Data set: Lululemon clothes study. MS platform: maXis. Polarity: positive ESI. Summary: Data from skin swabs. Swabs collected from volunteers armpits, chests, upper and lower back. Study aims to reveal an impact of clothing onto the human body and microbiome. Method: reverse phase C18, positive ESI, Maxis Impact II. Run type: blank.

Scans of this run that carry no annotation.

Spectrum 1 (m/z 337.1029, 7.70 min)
strong (>30%): 337.107
medium (5-30%): 165.060 179.050 209.003 272.207 296.151 335.148 335.203
weak (<5%): 334.904

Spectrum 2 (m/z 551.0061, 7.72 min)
strong (>30%): 87.042 118.958 242.855 255.855 267.014 298.346 299.365 300.841 306.153 313.274 331.178 377.189 404.300 404.749 427.146 451.949 480.995 481.934 537.005 537.508 549.271 549.402

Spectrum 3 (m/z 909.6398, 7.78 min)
strong (>30%): 909.651
medium (5-30%): 173.152 329.102 378.824 405.202 441.264 442.691 487.002 501.136 523.341 616.043 643.417 675.464 719.432 793.517 868.613 871.421 889.693 890.317 900.829 905.676 907.848

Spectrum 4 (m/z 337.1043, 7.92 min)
strong (>30%): 337.107
medium (5-30%): 118.960 175.081 200.007 252.916
weak (<5%): 96.091

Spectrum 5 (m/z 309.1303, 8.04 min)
strong (>30%): 309.130
medium (5-30%): 188.083 189.125 264.903 294.283

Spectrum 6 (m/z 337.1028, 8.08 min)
strong (>30%): 337.105
medium (5-30%): 152.970 159.079 196.106 254.868 279.234 294.092 319.202 320.228 326.916 335.179
weak (<5%): 299.313

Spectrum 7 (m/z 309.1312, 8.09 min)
strong (>30%): 309.131
medium (5-30%): 127.143 167.143 217.128 224.099 256.887 256.958 263.185 272.881 285.034 294.792 295.052

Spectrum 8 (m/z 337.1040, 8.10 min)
strong (>30%): 337.104
medium (5-30%): 117.088 230.869
weak (<5%): 285.145 307.017

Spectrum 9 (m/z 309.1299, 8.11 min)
strong (>30%): 309.131
medium (5-30%): 116.112 190.987 199.884 200.856 258.858 259.865 292.837 299.889
weak (<5%): 109.137

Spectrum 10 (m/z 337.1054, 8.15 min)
strong (>30%): 337.105
medium (5-30%): 249.275 295.183 302.814 322.660

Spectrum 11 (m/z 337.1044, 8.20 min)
strong (>30%): 337.109
medium (5-30%): 162.902 212.104 271.101 281.071 328.986
weak (<5%): 272.855

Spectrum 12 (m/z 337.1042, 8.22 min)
strong (>30%): 337.106
medium (5-30%): 194.192 224.201 301.882 319.210 335.192

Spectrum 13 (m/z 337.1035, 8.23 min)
strong (>30%): 141.054 335.196 337.103
medium (5-30%): 178.159 205.121 212.859 224.121 243.172 267.057 275.047 283.184 289.134 335.331

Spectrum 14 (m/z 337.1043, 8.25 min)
strong (>30%): 337.107
medium (5-30%): 151.075 167.984 256.259 320.225 335.130 335.250

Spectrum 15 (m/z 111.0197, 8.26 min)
strong (>30%): 92.947 100.011 101.009

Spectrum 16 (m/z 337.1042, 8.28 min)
strong (>30%): 337.103
medium (5-30%): 153.128 190.890 279.274 296.333

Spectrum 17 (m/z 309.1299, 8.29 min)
strong (>30%): 309.132
medium (5-30%): 118.088 242.818 269.284 292.206 292.697 307.151
weak (<5%): 193.870 277.748

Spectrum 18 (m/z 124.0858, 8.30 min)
strong (>30%): 124.087
weak (<5%): 116.058

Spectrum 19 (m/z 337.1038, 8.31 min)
strong (>30%): 337.104
medium (5-30%): 253.141 267.154 319.181 335.231

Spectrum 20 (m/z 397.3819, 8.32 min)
strong (>30%): 190.901 397.382
medium (5-30%): 139.147 142.127 146.103 149.023 163.150 173.170 177.166 178.158 201.161 214.148 215.224 217.192 236.984 243.210 274.267 275.155 278.013 289.282 339.918 353.823

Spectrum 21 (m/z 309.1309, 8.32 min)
strong (>30%): 309.131
medium (5-30%): 162.907 202.876 221.116 282.836

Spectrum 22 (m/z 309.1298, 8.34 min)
strong (>30%): 309.131
medium (5-30%): 99.117 117.091 140.907 151.079 171.980 246.844 307.161

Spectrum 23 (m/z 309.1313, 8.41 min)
strong (>30%): 309.130
medium (5-30%): 110.095 171.119 174.128 208.175 264.955 276.872 293.296
weak (<5%): 79.041 276.074

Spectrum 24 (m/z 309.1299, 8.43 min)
strong (>30%): 309.132
medium (5-30%): 155.066 158.961 180.144 180.915 184.871 197.078 258.883 262.817 262.869 267.096

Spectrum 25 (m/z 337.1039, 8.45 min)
strong (>30%): 337.105
medium (5-30%): 184.888 234.125 260.068 321.323 335.178

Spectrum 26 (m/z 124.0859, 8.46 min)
strong (>30%): 124.087
medium (5-30%): 83.061

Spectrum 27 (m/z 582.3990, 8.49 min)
strong (>30%): 582.406
medium (5-30%): 81.035 115.112 117.088 173.152 191.154 232.203 395.369 487.265 567.340 579.911 580.719
weak (<5%): 192.169 243.178 251.181 300.292 301.207 311.215 312.260 372.240 571.446 579.944

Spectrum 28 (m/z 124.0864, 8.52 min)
strong (>30%): 124.086
medium (5-30%): 95.034

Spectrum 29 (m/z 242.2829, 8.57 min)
strong (>30%): 242.287
medium (5-30%): 241.106

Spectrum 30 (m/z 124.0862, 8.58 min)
strong (>30%): 124.086
medium (5-30%): 93.956

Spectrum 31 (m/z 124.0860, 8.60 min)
strong (>30%): 124.087
medium (5-30%): 123.093 124.043
weak (<5%): 123.021

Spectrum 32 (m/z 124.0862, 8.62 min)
strong (>30%): 124.087
medium (5-30%): 83.059

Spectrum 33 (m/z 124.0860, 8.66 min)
strong (>30%): 124.087
medium (5-30%): 123.093 124.065

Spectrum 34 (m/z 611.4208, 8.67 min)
strong (>30%): 611.424
medium (5-30%): 117.089 173.155 175.132 233.174 608.946
weak (<5%): 118.093 174.155 175.102 231.199 243.154 243.191 266.995 301.220 330.241 331.208 388.287 430.338 485.346 487.310 537.984 563.381

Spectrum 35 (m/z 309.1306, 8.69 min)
strong (>30%): 309.132
medium (5-30%): 80.949 162.910 248.188 270.275 307.133
weak (<5%): 94.885 166.920 270.882 293.130 298.318

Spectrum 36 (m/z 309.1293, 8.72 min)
strong (>30%): 309.131
medium (5-30%): 237.108 243.856 262.872 265.062 287.859 307.150 307.192

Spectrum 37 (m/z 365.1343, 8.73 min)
strong (>30%): 365.138
medium (5-30%): 165.162 242.722 325.107 327.842 341.938
weak (<5%): 182.938

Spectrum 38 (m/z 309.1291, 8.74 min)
strong (>30%): 309.130
medium (5-30%): 285.044 290.823 292.268
weak (<5%): 109.064 119.843 140.905 200.828 242.840 307.150

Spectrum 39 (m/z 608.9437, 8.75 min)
strong (>30%): 80.952 81.031 87.040 115.093 117.091 139.074 160.144 173.151 200.862 203.033 217.037 273.886 276.880 284.812 301.221 324.788 487.336 507.387 542.395 592.556 603.396 604.399

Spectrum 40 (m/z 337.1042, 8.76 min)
strong (>30%): 337.102
medium (5-30%): 111.006 169.052 209.914 243.141 277.181 319.302 334.160 335.140 335.210

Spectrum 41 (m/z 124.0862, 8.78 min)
strong (>30%): 124.087
medium (5-30%): 123.103 124.034 124.121

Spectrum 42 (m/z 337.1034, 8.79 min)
strong (>30%): 337.105
medium (5-30%): 157.113 191.182 229.051 282.277 319.195 319.245 321.309 328.664 333.920 335.188
weak (<5%): 320.802 320.941

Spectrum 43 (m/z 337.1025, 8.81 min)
strong (>30%): 337.105
medium (5-30%): 94.867 107.969 167.044 215.977 297.126 318.965 319.253 320.279 335.183
weak (<5%): 243.120 328.196

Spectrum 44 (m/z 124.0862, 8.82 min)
strong (>30%): 124.087
medium (5-30%): 123.094 123.962 124.040 124.107 124.164

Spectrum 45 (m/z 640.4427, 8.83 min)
strong (>30%): 640.446
medium (5-30%): 82.035 101.097 115.113 117.092 173.152 231.194 630.468 637.973 638.467
weak (<5%): 174.157 189.150 189.213 243.174 272.201 323.247 365.122 371.239 445.282 622.675 629.974 636.994

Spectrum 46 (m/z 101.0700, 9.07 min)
strong (>30%): 101.071
medium (5-30%): 84.055

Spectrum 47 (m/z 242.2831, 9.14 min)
strong (>30%): 242.282
medium (5-30%): 241.015 241.074 241.099 242.182

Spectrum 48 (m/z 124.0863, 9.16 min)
strong (>30%): 124.087
medium (5-30%): 123.092 124.037
weak (<5%): 124.119

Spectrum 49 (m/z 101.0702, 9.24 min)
strong (>30%): 101.072
medium (5-30%): 100.981 101.262 101.282

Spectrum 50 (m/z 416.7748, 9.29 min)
strong (>30%): 80.947 82.945 231.063 248.832 248.862 248.885 332.826 415.204
medium (5-30%): 80.974 120.003 190.904 281.134 293.137 300.876 310.808 361.385 369.176 373.990 399.215 415.176 415.186

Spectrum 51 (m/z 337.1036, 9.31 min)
strong (>30%): 337.104
medium (5-30%): 107.968 167.922 170.084 179.080 246.113 258.182 335.196 335.272

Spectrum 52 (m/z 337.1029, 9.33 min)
strong (>30%): 337.103
medium (5-30%): 134.999 162.882 193.120 238.158 293.191 294.201 296.196 335.184
weak (<5%): 243.747

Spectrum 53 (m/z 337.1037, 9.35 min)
strong (>30%): 337.105
medium (5-30%): 101.061 151.111 185.888 300.772 335.185 335.255

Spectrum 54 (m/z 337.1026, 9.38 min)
strong (>30%): 337.105
medium (5-30%): 80.947 152.087 190.777 193.197 198.131 207.142 208.894 220.918 290.008 335.177

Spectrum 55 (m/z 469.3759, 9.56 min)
strong (>30%): 469.374
medium (5-30%): 115.110 216.955 222.027 244.946 267.155 287.180 300.776 303.115 429.265 433.717 466.532 467.427 467.556

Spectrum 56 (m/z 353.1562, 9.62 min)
strong (>30%): 134.089 353.155
medium (5-30%): 82.944 90.976 175.130 216.917 218.915 226.946 232.069 256.211 284.264 293.139 295.212 300.108 308.260 309.142 309.898 311.221 321.322 335.205 351.182 351.210

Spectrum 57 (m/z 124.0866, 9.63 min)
strong (>30%): 124.086
medium (5-30%): 105.954

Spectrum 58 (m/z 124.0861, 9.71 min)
strong (>30%): 124.087
medium (5-30%): 123.094 123.926 123.963 124.040

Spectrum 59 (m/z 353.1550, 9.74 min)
strong (>30%): 353.155
medium (5-30%): 168.083 176.909 251.974 253.989 351.222 351.255
weak (<5%): 270.912 282.338

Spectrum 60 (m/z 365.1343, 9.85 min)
strong (>30%): 365.138
medium (5-30%): 90.976 130.098 219.093 226.944 231.103 320.189

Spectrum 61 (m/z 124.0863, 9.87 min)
strong (>30%): 124.086
medium (5-30%): 83.061

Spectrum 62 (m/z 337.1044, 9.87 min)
strong (>30%): 337.105
medium (5-30%): 150.933 190.896 303.295 320.246 321.080 321.152 335.175 335.236

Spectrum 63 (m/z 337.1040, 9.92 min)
strong (>30%): 337.108
medium (5-30%): 168.858 184.890 208.098 263.179 267.008 270.970 295.210 296.152 302.852 319.249 321.295 335.185
weak (<5%): 206.993

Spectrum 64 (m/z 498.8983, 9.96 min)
strong (>30%): 158.964 226.951 362.932
medium (5-30%): 90.977 159.959 182.894 220.932 227.952 229.793 273.187 294.936 298.913 303.808 335.957 365.123 430.846 430.914 431.921 435.883 438.239 453.885 496.344

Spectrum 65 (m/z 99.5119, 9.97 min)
strong (>30%): 79.000 79.018 88.021 88.100 89.002 90.006 91.008 92.945 97.010
